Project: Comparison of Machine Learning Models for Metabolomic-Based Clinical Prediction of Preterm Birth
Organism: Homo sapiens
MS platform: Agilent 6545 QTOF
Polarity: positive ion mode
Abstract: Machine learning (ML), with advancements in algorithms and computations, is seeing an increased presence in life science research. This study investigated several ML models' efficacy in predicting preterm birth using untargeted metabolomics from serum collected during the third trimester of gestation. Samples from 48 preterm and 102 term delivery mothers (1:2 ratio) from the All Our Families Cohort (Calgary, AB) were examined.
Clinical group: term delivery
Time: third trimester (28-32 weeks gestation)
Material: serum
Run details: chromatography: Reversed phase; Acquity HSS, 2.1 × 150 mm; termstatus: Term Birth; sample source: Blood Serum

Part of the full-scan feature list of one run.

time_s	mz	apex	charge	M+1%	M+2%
625	531.351	3.2e3	1	27	-
625	402.257	2.8e3	-	-	-
625	633.926	1.2e3	1	26	-
625	365.134	7.3e2	-	-	-
625	489.338	3.3e3	1	26	-
625	516.853	2.3e3	1	20	-
625	636.404	2.1e3	2	68	-
625	484.382	9.7e2	1	40	-
625	263.197	9.1e2	-	-	-
625	569.299	7.2e2	-	-	-
625	140.068	2.7e3	-	-	-
625	285.203	8.2e2	-	-	-
625	341.207	7.3e2	-	-	-
626	104.106	2.1e3	-	-	-
626	576.408	8.6e2	-	-	-
626	629.312	8.6e2	-	-	-
626	513.243	7.7e2	-	-	-
626	290.639	1.0e3	-	-	-
626	288.640	8.6e2	-	-	-
626	289.640	2.8e3	2	34	-
626	781.526	2.4e3	-	-	-
626	508.336	1.0e3	-	-	-
626	291.191	1.0e3	-	-	-
626	440.356	9.2e2	-	-	-
626	606.306	7.8e2	1	36	-
626	634.427	7.7e2	-	-	-
627	623.300	1.8e3	1	26	-
627	517.354	1.4e3	-	-	-
627	612.321	9.8e2	-	-	-
627	247.226	8.8e2	-	-	-
627	482.358	8.8e2	-	-	-
627	402.759	1.2e3	2	28	-
627	308.278	9.0e2	-	-	-
627	377.193	7.4e2	-	-	-
627	480.343	7.2e2	-	-	-
627	782.529	8.9e2	-	-	-
627	451.228	7.8e2	-	-	-
627	533.147	7.7e2	-	-	-
628	352.304	7.8e2	-	-	-
628	317.208	8.6e2	-	-	-
629	545.378	1.3e3	1	30	-
630	459.293	1.7e3	-	-	-
630	331.223	1.4e3	-	-	-
630	495.341	1.3e3	-	-	-
630	497.819	2.7e3	1	9	-
630	249.124	1.3e3	-	-	-
630	259.063	1.2e3	-	-	-
630	175.111	7.5e2	-	-	-
630	203.106	2.6e3	1	15	-
630	277.179	2.6e3	1	21	-
630	199.093	2.6e3	2	22	-
630	476.320	2.4e3	1	25	-
630	57.069	1.9e3	-	-	-
630	367.148	1.3e3	-	-	-
630	300.089	1.2e3	-	-	-
630	178.580	1.2e3	-	-	-
630	318.062	1.1e3	-	-	-
630	361.131	8.8e2	-	-	-
631	669.416	9.3e2	-	-	-
631	614.391	2.8e3	-	-	-
632	494.840	2.2e3	-	-	-
632	547.379	1.7e3	-	-	-
632	625.391	1.2e3	1	33	-
632	611.913	1.2e3	2	70	-
633	497.318	5.3e3	-	-	-
633	614.892	1.6e3	-	-	-
634	498.321	9.7e2	-	-	-
634	737.500	3.1e3	1	36	-
634	380.244	8.3e2	-	-	-
634	321.238	1.3e3	-	-	-
635	581.366	1.7e3	1	26	-
635	486.326	8.2e2	-	-	-
635	593.380	8.8e2	-	-	-
636	592.378	3.5e3	2	57	-
636	537.338	2.0e3	1	30	-
636	472.827	2.1e3	-	-	-
636	589.900	1.6e3	2	67	-
637	493.312	2.2e3	1	29	-
638	365.135	2.7e3	1	19	-
638	449.285	2.2e3	1	28	-
638	361.234	3.6e3	1	20	-
638	473.328	1.2e3	-	-	-
639	405.259	2.1e3	1	24	-
639	317.208	1.5e3	1	25	-
639	399.197	1.4e3	1	30	-
639	464.312	1.1e3	2	36	-
639	335.182	1.0e3	-	-	-
639	475.305	5.5e3	2	47	-
639	236.164	2.0e3	-	-	-
640	178.580	2.8e3	2	22	-
640	262.143	1.5e3	-	-	-
640	199.093	1.2e3	2	30	-
640	444.306	8.6e2	-	-	-
640	277.179	3.9e3	1	17	-
640	142.976	1.1e3	-	-	-
641	70.991	2.0e3	-	-	-
641	140.951	1.6e3	-	-	-
642	570.866	2.2e3	-	-	-
642	283.223	1.8e3	-	-	-
642	157.083	1.2e3	-	-	-
643	567.887	1.8e3	2	60	-
643	570.365	3.9e3	1	23	-
643	693.474	2.4e3	1	37	-
644	327.249	1.7e3	1	17	-
644	311.197	1.1e3	-	-	-
645	450.814	1.6e3	-	-	-
645	371.275	1.1e3	-	-	-
645	687.438	9.7e2	-	-	-
645	453.292	4.2e3	2	47	-
647	331.187	4.7e3	1	18	-
647	665.425	1.3e3	-	-	-
647	465.244	1.4e3	-	-	-
648	662.947	7.6e2	-	-	-
648	91.504	4.0e3	-	-	-
649	567.348	9.6e2	-	-	-
649	335.124	7.4e2	-	-	-
649	548.352	3.9e3	-	-	-
649	546.375	1.2e3	-	-	-
649	451.315	9.4e2	-	-	-
649	281.171	9.2e2	-	-	-
650	367.186	7.6e2	-	-	-
650	665.926	9.7e2	-	-	-
651	548.853	2.1e3	2	38	-
651	545.874	2.0e3	-	-	-
652	409.197	2.2e3	1	26	-
652	640.934	9.7e2	-	-	-
653	428.800	1.3e3	2	39	-
653	431.278	3.2e3	2	40	-
653	643.412	1.6e3	1	35	-
654	379.187	4.3e3	1	24	-
654	649.447	1.7e3	1	34	-
654	643.913	1.1e3	2	51	-
655	523.861	2.0e3	-	-	-
655	91.007	1.2e3	-	-	-
655	839.568	9.5e2	-	-	-
655	140.068	2.0e3	-	-	-
655	269.246	8.0e2	-	-	-
655	331.187	3.7e3	1	20	-
656	495.292	4.6e3	1	25	-
656	339.156	3.3e3	1	23	42
656	343.222	8.5e2	-	-	-
656	239.131	7.9e2	-	-	-
656	465.244	1.6e3	1	25	-
656	329.207	7.5e2	-	-	-
656	369.127	1.3e3	-	-	-
657	57.069	8.0e2	-	-	-
657	526.840	2.2e3	2	33	-
658	324.216	2.7e3	-	-	-
658	409.197	2.0e3	1	23	-
658	411.092	1.3e3	1	37	24
658	524.362	1.2e3	-	-	-
658	526.338	3.3e3	-	-	-
659	621.399	1.9e3	2	66	-
660	618.921	1.2e3	2	59	-
661	315.228	7.8e2	-	-	-
662	379.187	5.2e3	1	23	-
663	504.827	1.8e3	-	-	-
663	409.265	1.6e3	-	-	-
663	353.207	9.3e2	-	-	-
664	795.541	1.1e3	-	-	-
664	504.325	3.5e3	-	-	-
665	501.848	1.8e3	2	55	-
665	503.353	7.8e2	-	-	-
665	327.228	2.0e3	1	24	-
665	69.994	4.7e3	-	-	-
665	319.223	1.2e3	1	21	-
665	124.964	1.2e3	-	-	-
666	331.223	1.3e3	1	26	-
666	596.908	1.2e3	-	-	-
666	459.327	1.2e3	1	29	-
666	201.975	1.2e3	-	-	-
666	599.386	2.1e3	1	29	-
667	415.301	2.4e3	1	20	-
667	597.409	7.8e2	-	-	-
667	283.223	4.8e3	1	17	-
668	327.249	4.4e3	1	14	-
668	186.583	1.4e3	-	-	-
668	599.887	1.3e3	-	-	-
668	297.239	1.0e3	-	-	-
668	371.275	2.6e3	1	20	-
670	581.364	7.6e2	-	-	-
673	479.835	1.3e3	2	51	-
673	482.313	2.6e3	2	53	-
673	361.176	1.6e3	1	21	-
673	577.874	1.2e3	-	-	-
673	751.515	1.0e3	1	36	-
674	574.895	1.2e3	2	66	-
674	577.372	2.0e3	-	-	-
677	349.176	1.2e3	-	-	-
677	672.433	8.6e2	-	-	-
678	391.186	9.0e2	-	-	-
678	460.801	9.5e2	-	-	-
679	439.187	1.1e3	1	29	38
680	375.249	1.1e3	-	-	-
681	555.359	1.9e3	2	59	-
681	460.299	1.9e3	-	-	-
681	321.238	1.3e3	-	-	-
681	331.223	1.1e3	-	-	-
681	552.881	1.1e3	2	64	-
681	457.821	8.6e2	2	57	-
